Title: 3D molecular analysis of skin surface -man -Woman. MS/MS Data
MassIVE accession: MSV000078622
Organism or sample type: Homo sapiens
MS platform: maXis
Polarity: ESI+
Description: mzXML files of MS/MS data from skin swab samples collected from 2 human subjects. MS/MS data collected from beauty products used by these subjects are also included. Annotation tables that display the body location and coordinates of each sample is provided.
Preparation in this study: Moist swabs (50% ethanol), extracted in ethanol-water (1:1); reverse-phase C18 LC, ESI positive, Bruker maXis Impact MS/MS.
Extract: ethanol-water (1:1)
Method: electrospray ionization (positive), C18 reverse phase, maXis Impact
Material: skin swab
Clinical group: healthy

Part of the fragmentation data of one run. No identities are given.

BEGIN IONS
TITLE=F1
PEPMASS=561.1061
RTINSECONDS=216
177.114 390
199.125 470
221.133 999
243.150 377
333.150 390
336.194 417
362.230 390
479.292 384
558.323 642
559.013 503
END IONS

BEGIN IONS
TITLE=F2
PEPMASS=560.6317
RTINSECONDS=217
154.085 674
199.121 698
221.146 746
264.162 734
265.166 867
287.178 999
327.203 710
441.318 638
557.851 710
558.138 674
END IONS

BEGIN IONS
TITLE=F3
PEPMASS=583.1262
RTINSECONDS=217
221.137 246
265.163 218
344.021 246
567.010 251
579.845 711
580.352 999
580.398 260
580.849 916
581.250 381
581.362 302
END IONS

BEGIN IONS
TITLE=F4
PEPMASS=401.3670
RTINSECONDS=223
146.044 199
150.027 215
187.079 268
217.086 199
237.094 240
245.137 207
292.077 223
307.092 211
383.147 999
384.149 296
END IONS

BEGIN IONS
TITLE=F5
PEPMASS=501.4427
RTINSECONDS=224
134.998 242
135.974 123
177.044 118
190.121 141
405.251 128
441.149 999
442.147 204
443.160 128
473.151 148
484.852 133
END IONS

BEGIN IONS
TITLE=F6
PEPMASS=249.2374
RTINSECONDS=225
108.050 733
112.990 699
115.051 633
131.047 716
157.058 999
173.994 666
193.939 766
197.050 666
221.131 650
247.141 733
END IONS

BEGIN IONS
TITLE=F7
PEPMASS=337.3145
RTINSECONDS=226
114.054 850
123.037 807
165.080 872
168.106 999
233.064 999
250.099 977
277.144 872
292.999 765
335.181 935
335.228 935
END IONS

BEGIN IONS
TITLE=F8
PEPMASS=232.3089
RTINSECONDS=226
106.084 999
107.963 417
126.979 494
128.980 406
134.041 472
135.114 274
158.117 505
175.146 417
190.063 615
193.115 483
END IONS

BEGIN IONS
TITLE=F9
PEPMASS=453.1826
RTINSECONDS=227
90.949 267
144.077 324
177.112 361
193.106 370
199.122 272
215.130 469
253.056 281
366.067 272
436.233 267
451.261 999
END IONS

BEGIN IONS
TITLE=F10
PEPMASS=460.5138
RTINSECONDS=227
123.046 273
124.080 401
133.085 367
155.094 461
177.110 999
199.123 406
309.188 273
360.881 278
452.955 282
454.918 465
END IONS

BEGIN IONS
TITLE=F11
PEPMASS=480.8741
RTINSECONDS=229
199.121 494
210.114 375
221.137 999
243.150 461
254.138 375
468.295 396
469.265 608
474.953 554
475.272 760
475.939 407
END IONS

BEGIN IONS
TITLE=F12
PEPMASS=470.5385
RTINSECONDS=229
133.085 708
145.048 504
165.106 543
166.084 999
172.897 514
199.120 524
215.124 931
270.847 572
307.179 485
453.264 970
END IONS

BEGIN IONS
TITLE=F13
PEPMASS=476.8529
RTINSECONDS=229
111.074 238
133.086 838
177.111 494
190.115 293
199.121 344
221.137 999
243.148 370
280.153 267
474.946 476
475.253 472
END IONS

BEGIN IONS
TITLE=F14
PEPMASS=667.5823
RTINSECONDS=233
155.079 857
161.056 964
209.128 875
391.093 910
461.947 982
515.239 946
528.558 946
625.675 910
662.341 999
664.340 946
END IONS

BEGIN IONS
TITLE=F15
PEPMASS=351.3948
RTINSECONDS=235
128.919 468
153.057 447
159.044 478
177.994 553
183.087 585
221.033 457
285.148 574
307.085 531
337.055 447
349.199 999
END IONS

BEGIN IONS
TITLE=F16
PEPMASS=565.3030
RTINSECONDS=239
133.085 430
155.094 324
221.137 712
243.150 999
317.705 335
353.709 330
562.017 383
563.011 845
563.183 383
563.345 670
END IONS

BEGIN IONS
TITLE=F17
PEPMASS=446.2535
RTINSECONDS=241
133.085 732
177.112 999
219.108 662
222.081 604
232.135 662
287.177 674
353.720 720
403.175 813
427.223 685
439.250 755
END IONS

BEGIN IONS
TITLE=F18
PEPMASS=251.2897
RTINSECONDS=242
107.047 622
193.162 641
193.970 528
231.106 999
233.149 678
235.110 923
249.058 358
249.102 509
249.147 905
END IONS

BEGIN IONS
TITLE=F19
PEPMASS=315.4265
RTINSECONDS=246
121.039 97
195.088 104
212.198 999
212.230 131
212.253 112
213.200 149
275.715 102
303.112 112
313.159 141
313.200 133
END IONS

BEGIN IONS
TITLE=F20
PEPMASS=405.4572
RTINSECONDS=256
117.092 128
155.107 121
217.140 306
245.136 310
274.955 133
313.203 149
369.226 486
370.229 189
387.233 999
388.237 511
END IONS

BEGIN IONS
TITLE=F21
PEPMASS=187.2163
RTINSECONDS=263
93.067 466
145.928 999
167.062 733
169.082 799
170.119 710
172.996 999
175.038 488
END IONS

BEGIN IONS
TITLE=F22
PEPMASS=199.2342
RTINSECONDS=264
97.111 981
107.088 999
135.077 701
145.000 894
153.096 683
169.067 596
171.091 701
END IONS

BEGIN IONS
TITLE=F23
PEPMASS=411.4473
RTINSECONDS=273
155.099 836
175.138 781
251.160 799
265.078 781
320.959 763
323.219 853
332.261 763
376.206 745
400.200 999
409.282 853
END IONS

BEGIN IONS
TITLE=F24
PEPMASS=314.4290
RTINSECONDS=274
98.011 288
137.134 242
228.106 242
248.230 288
269.094 242
272.129 262
277.210 353
278.248 999
279.245 353
287.080 298
END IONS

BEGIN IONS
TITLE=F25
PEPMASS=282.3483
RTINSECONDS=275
100.112 981
116.851 909
160.912 854
178.073 872
221.024 909
241.997 854
243.100 999
249.150 945
263.096 872
280.167 945
END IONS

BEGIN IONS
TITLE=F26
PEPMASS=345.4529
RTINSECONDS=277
90.084 121
226.213 999
227.214 143
234.893 94
263.180 102
281.207 111
299.262 102
308.191 100
327.073 96
327.208 113
END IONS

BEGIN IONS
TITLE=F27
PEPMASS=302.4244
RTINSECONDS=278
183.176 210
212.082 210
236.234 238
238.183 165
246.072 168
264.232 175
266.245 999
267.246 312
267.283 196
284.271 161
END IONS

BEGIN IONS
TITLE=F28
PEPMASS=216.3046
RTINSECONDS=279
97.013 535
155.137 631
173.132 571
174.988 500
176.124 678
198.183 488
199.171 999
204.183 654
206.089 559
214.250 535
END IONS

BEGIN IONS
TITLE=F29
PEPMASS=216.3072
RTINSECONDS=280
95.084 636
95.104 711
140.975 651
154.100 666
156.964 787
157.076 636
174.912 651
196.079 999
197.092 848
200.171 636
END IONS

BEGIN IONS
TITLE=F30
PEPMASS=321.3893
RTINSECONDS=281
145.047 686
146.054 320
163.060 999
164.065 343
249.150 373
250.137 283
261.144 328
283.132 380
302.137 283
319.140 328
END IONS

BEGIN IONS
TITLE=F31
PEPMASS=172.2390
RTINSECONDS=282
75.081 606
106.065 595
117.070 468
126.088 436
128.106 999
129.093 595
140.975 542
142.118 510
152.067 553
170.155 468
END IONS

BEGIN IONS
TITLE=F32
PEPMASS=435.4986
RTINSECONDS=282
185.136 421
229.147 403
342.137 447
365.277 999
366.268 430
381.233 430
404.247 438
408.109 386
417.258 412
433.262 394
END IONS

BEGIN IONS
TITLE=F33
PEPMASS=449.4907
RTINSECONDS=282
167.104 883
177.114 738
200.957 811
227.121 825
279.082 724
340.201 926
365.271 854
377.230 738
421.139 709
429.246 999
END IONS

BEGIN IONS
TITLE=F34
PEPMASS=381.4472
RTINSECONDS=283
111.116 999
119.083 856
124.829 880
161.069 856
225.051 975
319.190 999
325.244 999
343.224 927
351.069 856
379.851 927
END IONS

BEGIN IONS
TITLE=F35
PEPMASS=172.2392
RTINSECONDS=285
116.074 571
122.085 999
128.109 571
130.003 597
132.001 519
133.075 441
137.090 415
142.122 688
156.139 766
170.150 454
END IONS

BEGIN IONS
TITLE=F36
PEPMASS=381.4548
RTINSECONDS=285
137.097 730
173.046 961
218.882 749
250.087 903
299.183 730
317.096 615
361.267 942
363.335 768
364.151 999
373.217 672
END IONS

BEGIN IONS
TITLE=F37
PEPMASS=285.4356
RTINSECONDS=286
111.111 177
123.046 177
131.106 208
139.112 187
145.125 149
193.032 219
227.133 160
240.231 999
241.233 219
283.154 201
END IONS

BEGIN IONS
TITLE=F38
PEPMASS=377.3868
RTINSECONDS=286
127.114 999
146.059 709
212.979 677
250.080 628
261.228 645
320.158 725
327.142 709
360.202 725
363.267 758
375.200 677
END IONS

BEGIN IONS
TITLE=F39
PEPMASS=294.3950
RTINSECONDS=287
142.123 771
158.971 964
159.045 771
201.158 753
225.108 753
230.088 823
272.122 876
275.131 806
276.125 841
285.141 999
END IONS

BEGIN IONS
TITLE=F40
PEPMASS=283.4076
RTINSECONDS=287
109.101 856
123.097 856
131.987 874
145.101 892
151.008 803
165.088 963
181.155 999
240.236 803
267.195 785
281.165 767
END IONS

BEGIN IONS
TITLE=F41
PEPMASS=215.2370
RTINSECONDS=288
91.868 582
105.059 999
106.055 527
177.018 670
183.009 692
185.084 659
197.114 494
199.143 933
203.041 659
213.138 538
END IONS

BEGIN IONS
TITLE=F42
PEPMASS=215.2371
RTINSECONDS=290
105.051 923
128.980 788
129.052 846
130.999 807
133.921 596
169.082 999
175.004 846
177.166 749
202.047 960
213.144 769
END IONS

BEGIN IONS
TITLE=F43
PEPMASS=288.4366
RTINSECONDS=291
98.098 999
99.919 561
240.915 707
268.921 658
273.218 756
273.305 366
274.141 366
285.279 658
286.029 488
286.271 780
END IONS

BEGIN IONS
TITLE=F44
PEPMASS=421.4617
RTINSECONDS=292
111.981 398
113.060 406
145.096 390
149.922 374
169.823 447
221.063 382
356.762 520
362.168 390
403.251 357
419.267 999
END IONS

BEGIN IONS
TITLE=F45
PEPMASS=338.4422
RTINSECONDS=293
131.017 699
197.151 732
204.078 866
214.121 716
235.049 999
246.222 749
258.184 866
311.041 732
323.184 815
336.785 699
END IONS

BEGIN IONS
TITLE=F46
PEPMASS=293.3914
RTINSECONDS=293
142.120 999
158.114 438
160.130 469
161.137 489
184.936 449
189.044 561
191.022 438
248.092 520
254.953 449
273.217 601
END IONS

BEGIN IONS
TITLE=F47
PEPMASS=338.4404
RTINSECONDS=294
107.088 786
177.008 573
251.038 999
257.114 671
262.229 737
281.140 573
323.187 557
327.113 737
335.056 573
336.281 917
END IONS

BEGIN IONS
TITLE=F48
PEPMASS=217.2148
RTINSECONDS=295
159.115 780
182.014 999
215.088 878
END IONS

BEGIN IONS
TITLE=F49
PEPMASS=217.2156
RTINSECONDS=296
109.016 937
116.973 999
128.984 312
130.994 583
149.034 791
177.087 895
185.092 750
END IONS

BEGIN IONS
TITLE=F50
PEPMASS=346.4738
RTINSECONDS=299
119.085 725
148.971 784
155.067 980
183.100 706
227.197 921
228.199 784
241.233 823
295.169 803
317.170 999
344.330 784
END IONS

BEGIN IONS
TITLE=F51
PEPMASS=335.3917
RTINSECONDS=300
76.060 999
121.940 597
246.962 694
264.120 749
266.103 652
277.170 735
297.200 624
317.206 666
333.195 666
333.284 597
END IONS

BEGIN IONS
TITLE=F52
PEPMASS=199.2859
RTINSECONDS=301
96.950 557
117.937 999
128.944 672
140.045 692
145.060 634
151.059 845
158.977 692
182.960 922
188.828 557
197.111 788
END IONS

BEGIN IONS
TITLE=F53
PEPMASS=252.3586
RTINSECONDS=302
75.038 613
113.950 648
129.018 648
172.855 911
175.001 648
197.998 999
213.019 683
215.028 578
231.018 946
235.171 666
END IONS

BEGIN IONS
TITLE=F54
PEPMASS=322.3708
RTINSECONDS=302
107.090 130
140.038 999
141.032 130
159.120 109
182.036 115
224.079 112
229.198 115
263.125 107
266.161 157
320.289 141
END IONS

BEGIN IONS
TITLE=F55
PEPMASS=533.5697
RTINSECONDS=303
221.134 602
286.147 657
295.023 616
309.178 630
361.154 630
426.102 561
431.033 999
457.264 616
462.136 684
509.205 643
END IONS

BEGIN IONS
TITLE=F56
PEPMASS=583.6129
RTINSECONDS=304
134.999 896
177.111 844
193.104 999
195.102 827
288.281 896
293.138 913
354.301 861
425.170 827
567.328 844
581.307 844
END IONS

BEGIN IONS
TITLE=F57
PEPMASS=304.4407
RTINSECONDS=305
190.129 438
230.244 457
232.093 438
251.246 428
256.282 466
266.067 438
268.262 999
286.274 780
287.274 647
302.133 438
END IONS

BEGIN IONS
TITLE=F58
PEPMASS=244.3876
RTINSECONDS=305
186.085 825
201.988 507
207.064 796
224.114 999
226.180 174
229.174 710
END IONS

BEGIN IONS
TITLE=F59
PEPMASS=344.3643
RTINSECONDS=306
143.107 397
162.018 999
193.051 265
221.104 384
240.227 542
243.119 251
253.072 258
289.235 278
327.311 258
342.214 271
END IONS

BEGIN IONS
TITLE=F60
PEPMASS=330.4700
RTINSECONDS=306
181.169 566
194.128 555
228.226 544
238.014 533
242.090 599
252.133 522
256.069 511
269.770 566
292.264 566
294.269 999
END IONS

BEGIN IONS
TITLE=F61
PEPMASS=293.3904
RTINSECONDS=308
118.923 270
121.980 270
142.120 283
160.132 999
187.069 320
189.091 258
250.975 289
260.081 276
274.214 251
291.223 377
END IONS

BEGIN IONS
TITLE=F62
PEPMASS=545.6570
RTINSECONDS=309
161.137 999
267.152 696
341.243 741
347.176 711
371.244 787
387.229 954
470.493 787
487.294 848
527.256 711
527.347 636
END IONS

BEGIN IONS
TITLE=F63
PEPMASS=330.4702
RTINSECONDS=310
136.076 107
152.973 128
214.046 125
228.234 110
264.263 193
265.211 105
294.104 125
294.277 999
295.283 334
313.288 193
END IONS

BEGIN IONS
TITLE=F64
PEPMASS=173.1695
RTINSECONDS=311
105.065 775
125.136 930
128.060 706
130.040 534
145.039 758
146.996 982
148.021 534
150.012 586
158.117 999
171.044 844
END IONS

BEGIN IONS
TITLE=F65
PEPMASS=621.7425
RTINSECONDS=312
125.056 671
135.001 624
141.088 702
184.095 952
275.196 874
281.176 687
335.110 890
392.074 999
395.137 765
515.239 656
END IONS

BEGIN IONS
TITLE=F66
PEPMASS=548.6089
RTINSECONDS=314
175.091 661
177.111 703
184.030 689
346.894 774
376.206 661
441.355 830
481.939 760
515.809 858
526.520 675
546.332 999
END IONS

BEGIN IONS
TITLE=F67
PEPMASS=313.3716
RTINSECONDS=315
117.064 553
133.024 569
213.106 999
239.148 569
240.038 722
243.212 784
256.139 722
289.827 784
309.030 630
311.104 569
END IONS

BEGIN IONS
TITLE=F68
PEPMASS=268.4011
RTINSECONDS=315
105.063 735
107.084 867
109.119 923
167.104 791
225.983 659
238.186 961
250.247 678
251.233 867
256.085 999
256.113 810
END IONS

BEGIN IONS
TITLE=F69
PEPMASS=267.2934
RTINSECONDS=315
121.105 781
173.132 515
231.136 484
236.084 203
238.192 203
238.303 219
264.017 468
265.137 999
265.241 562
END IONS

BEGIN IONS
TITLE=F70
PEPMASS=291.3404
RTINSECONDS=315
76.989 372
86.115 481
139.112 390
158.826 390
160.135 999
173.004 436
211.072 445
273.212 781
289.218 409
289.255 472
END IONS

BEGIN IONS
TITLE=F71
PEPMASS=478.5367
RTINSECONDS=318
135.045 430
137.878 476
203.144 411
249.147 458
268.253 411
281.130 458
393.310 999
432.182 430
433.213 448
474.260 439
END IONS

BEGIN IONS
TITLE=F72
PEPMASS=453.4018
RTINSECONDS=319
107.088 999
131.172 581
182.963 581
196.118 567
281.110 729
287.174 756
341.799 688
397.300 864
451.208 662
451.263 675
END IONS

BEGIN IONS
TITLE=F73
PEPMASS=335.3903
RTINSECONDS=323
103.038 766
131.001 899
135.003 666
165.009 899
175.004 666
207.059 816
267.917 699
290.162 666
314.151 933
333.197 999
END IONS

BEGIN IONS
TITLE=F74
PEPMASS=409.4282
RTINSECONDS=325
150.100 553
229.035 642
348.148 607
354.102 999
365.987 714
372.245 625
379.067 553
402.193 678
407.162 874
407.238 607
END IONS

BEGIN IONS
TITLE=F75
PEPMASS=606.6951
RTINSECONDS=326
280.220 253
292.087 205
345.324 197
366.293 999
468.915 193
543.804 237
587.350 261
591.645 229
603.386 329
604.346 397
END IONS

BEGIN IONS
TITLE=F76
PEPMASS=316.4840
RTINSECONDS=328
123.116 864
134.998 730
169.162 864
225.161 769
232.011 749
243.143 634
243.165 999
270.146 711
309.167 653
313.326 826
END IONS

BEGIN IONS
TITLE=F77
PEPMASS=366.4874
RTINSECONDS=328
87.086 621
135.105 545
231.941 606
233.043 590
238.085 575
268.165 636
272.138 999
278.109 848
311.132 575
345.158 636
END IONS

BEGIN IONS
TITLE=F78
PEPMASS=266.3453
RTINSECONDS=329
115.004 685
134.992 722
162.034 814
163.026 777
226.076 851
264.123 999
END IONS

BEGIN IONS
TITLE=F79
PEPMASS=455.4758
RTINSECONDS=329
136.917 856
139.114 874
147.075 784
167.088 838
201.163 892
293.105 784
356.067 802
371.708 999
447.227 784
453.220 802
END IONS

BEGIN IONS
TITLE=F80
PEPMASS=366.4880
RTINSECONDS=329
111.082 788
121.041 827
160.972 749
173.069 923
282.135 903
306.963 788
308.985 999
320.136 845
323.234 827
350.204 807
END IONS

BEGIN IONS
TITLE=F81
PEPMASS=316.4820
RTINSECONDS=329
129.036 630
135.001 784
136.117 661
161.134 661
168.137 846
209.117 707
253.053 630
255.153 676
269.277 999
311.143 646
END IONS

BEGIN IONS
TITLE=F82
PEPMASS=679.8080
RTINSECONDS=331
216.147 707
271.987 738
309.191 707
311.166 876
313.115 861
383.181 845
532.297 707
619.093 707
661.339 999
664.438 753
END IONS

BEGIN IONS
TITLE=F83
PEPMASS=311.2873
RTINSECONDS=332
91.053 671
99.961 786
105.035 884
107.969 835
135.001 770
142.957 917
149.056 655
209.077 999
293.187 786
295.228 753
END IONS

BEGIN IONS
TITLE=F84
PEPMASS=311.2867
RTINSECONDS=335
142.936 999
160.944 175
179.097 217
201.076 258
207.128 196
262.161 166
267.025 158
304.962 204
309.165 321
309.191 225
END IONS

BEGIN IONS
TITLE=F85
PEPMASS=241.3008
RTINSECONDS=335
105.033 809
125.091 551
151.107 655
158.947 706
163.153 706
168.067 603
181.848 999
191.143 879
209.102 809
215.031 172
END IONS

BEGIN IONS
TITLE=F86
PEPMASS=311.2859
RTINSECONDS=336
135.043 312
142.936 999
187.935 216
192.910 238
197.769 227
209.080 295
239.059 227
241.168 392
249.143 244
293.163 272
END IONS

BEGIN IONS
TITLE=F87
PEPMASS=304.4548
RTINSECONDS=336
136.111 999
142.021 746
154.926 440
194.045 706
212.231 506
221.089 626
244.106 453
263.090 519
284.298 586
299.045 480
END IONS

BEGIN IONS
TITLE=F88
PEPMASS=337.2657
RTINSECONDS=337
97.064 656
106.122 640
137.127 671
186.914 562
209.264 999
238.844 734
293.187 718
301.117 984
335.144 625
335.208 734
END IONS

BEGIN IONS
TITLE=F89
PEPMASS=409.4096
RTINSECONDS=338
95.086 777
230.163 722
253.034 999
272.138 740
343.132 777
348.066 777
360.137 777
361.135 722
376.310 777
407.245 795
END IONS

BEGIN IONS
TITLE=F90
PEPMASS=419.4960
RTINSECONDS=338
178.113 646
233.134 734
323.184 690
329.178 661
359.213 866
397.173 675
399.206 720
403.120 940
417.205 896
417.348 999
END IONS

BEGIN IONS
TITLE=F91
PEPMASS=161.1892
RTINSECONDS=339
122.055 741
141.955 483
143.071 999
145.077 532
147.080 580
158.954 338
END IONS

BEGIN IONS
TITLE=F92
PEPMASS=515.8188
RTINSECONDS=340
127.064 142
132.154 139
149.058 151
205.068 161
240.270 164
258.275 999
259.279 158
275.130 173
315.002 154
477.281 158
END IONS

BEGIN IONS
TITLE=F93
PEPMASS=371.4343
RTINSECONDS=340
146.153 617
193.057 481
198.082 518
227.126 715
234.985 469
255.238 555
268.266 999
311.154 518
320.051 826
334.652 567
END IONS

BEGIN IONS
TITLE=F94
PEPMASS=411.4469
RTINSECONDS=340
165.001 538
171.101 525
204.900 743
291.330 461
311.123 999
331.188 551
371.198 448
374.239 602
380.168 602
409.187 589
END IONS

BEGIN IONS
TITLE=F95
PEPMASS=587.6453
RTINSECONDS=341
200.165 741
245.133 838
304.361 870
330.855 821
381.244 870
396.095 918
411.391 999
527.342 806
569.343 709
585.337 983
END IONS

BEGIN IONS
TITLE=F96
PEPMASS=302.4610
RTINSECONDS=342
95.047 105
141.053 100
169.979 110
181.057 134
228.043 134
266.282 105
283.286 105
284.291 999
285.297 402
300.358 113
END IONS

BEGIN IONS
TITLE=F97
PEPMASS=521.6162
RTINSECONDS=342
125.000 259
125.094 271
184.069 999
192.880 301
199.173 277
304.986 313
378.653 331
389.070 253
452.198 277
519.320 523
END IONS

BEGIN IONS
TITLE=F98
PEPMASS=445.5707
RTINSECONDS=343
131.104 833
164.111 981
223.130 999
311.119 962
320.325 907
322.080 888
366.216 833
389.333 944
427.187 944
443.245 925
END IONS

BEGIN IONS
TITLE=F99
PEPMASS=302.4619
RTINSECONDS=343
164.149 691
180.183 764
188.864 646
198.119 661
212.232 646
278.793 852
284.289 999
285.294 691
288.275 808
300.326 749
END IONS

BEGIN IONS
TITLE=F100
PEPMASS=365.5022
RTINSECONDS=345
97.993 897
144.948 999
230.136 795
267.823 734
319.151 836
320.144 877
325.141 917
347.180 958
350.171 775
363.250 775
END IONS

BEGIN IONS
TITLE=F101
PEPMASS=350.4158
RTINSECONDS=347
125.109 214
140.036 999
142.030 370
142.045 226
169.088 185
204.149 251
244.212 169
251.110 177
297.153 214
348.233 193
END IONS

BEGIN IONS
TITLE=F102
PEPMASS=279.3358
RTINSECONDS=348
105.069 977
136.934 727
150.137 749
153.922 909
233.067 227
237.214 999
277.220 817
277.253 772
END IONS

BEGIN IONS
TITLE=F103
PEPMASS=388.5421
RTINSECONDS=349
189.121 198
205.071 178
247.009 289
269.242 999
270.249 347
304.972 178
345.092 231
369.720 219
386.192 219
386.323 173
END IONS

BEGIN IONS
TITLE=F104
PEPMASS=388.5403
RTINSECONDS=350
127.147 251
167.068 224
243.119 210
269.108 187
269.246 999
312.672 201
315.186 210
317.167 292
386.058 196
386.325 301
END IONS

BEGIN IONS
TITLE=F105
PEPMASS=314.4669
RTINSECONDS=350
125.129 116
135.001 116
151.070 130
201.163 127
225.174 149
225.218 183
266.281 127
295.143 152
296.293 999
297.295 518
END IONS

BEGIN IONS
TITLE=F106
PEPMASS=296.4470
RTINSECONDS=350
147.119 719
160.126 739
161.151 999
166.988 839
167.998 819
213.959 879
226.951 739
251.092 879
266.279 839
294.221 859
END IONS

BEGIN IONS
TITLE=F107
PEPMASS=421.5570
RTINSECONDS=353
193.115 532
270.176 571
296.297 999
305.153 519
318.274 882
319.265 519
337.198 740
340.039 818
353.010 714
419.340 701
END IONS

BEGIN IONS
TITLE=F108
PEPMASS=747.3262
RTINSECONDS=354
207.953 738
227.197 937
296.296 815
297.300 753
391.263 784
422.328 876
625.308 769
702.390 784
744.458 800
745.466 999
END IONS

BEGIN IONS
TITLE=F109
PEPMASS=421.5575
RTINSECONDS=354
177.029 537
205.759 471
232.928 424
252.981 490
265.075 424
304.952 584
318.271 999
363.330 678
366.171 471
373.237 547
END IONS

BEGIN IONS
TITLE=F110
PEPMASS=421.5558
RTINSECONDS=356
117.963 982
167.101 745
168.982 779
227.121 694
269.865 677
306.152 677
337.168 745
342.907 745
379.200 694
419.242 999
END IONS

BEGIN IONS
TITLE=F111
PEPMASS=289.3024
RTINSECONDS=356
131.088 999
159.080 999
160.135 786
179.073 829
223.999 872
233.092 680
245.127 914
246.019 702
261.138 999
287.221 765
END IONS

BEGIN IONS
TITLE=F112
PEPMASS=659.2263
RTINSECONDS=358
227.202 999
227.226 822
344.393 523
355.154 953
356.149 542
546.913 654
573.849 542
651.393 532
657.302 635
657.350 505
END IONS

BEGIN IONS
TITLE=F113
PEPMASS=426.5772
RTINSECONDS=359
108.056 758
140.114 672
149.093 603
199.148 999
223.174 758
309.195 603
344.172 758
355.906 947
409.247 637
422.352 706
END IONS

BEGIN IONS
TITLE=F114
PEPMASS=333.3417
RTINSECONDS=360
149.139 408
253.212 999
253.238 622
254.204 428
254.227 520
262.103 479
276.059 489
283.085 479
293.215 479
313.176 744
END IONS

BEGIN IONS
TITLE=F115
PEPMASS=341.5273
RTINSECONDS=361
124.114 872
152.150 999
270.867 745
279.232 763
294.316 890
296.296 781
302.165 690
321.156 636
339.255 763
END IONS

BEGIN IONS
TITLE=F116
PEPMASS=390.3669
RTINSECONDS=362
149.020 216
221.129 182
223.133 182
225.153 249
241.144 191
275.095 199
298.159 207
329.211 195
349.135 999
388.339 216
END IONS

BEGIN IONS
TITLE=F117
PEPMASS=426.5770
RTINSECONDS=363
93.071 82
159.889 73
174.050 68
174.150 67
275.164 62
307.262 73
322.307 999
323.310 162
324.316 92
357.147 66
END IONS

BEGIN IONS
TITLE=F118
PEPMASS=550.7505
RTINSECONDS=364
144.056 981
177.111 912
206.996 912
325.151 894
355.951 999
482.145 894
538.874 824
547.337 859
548.306 771
548.809 999
END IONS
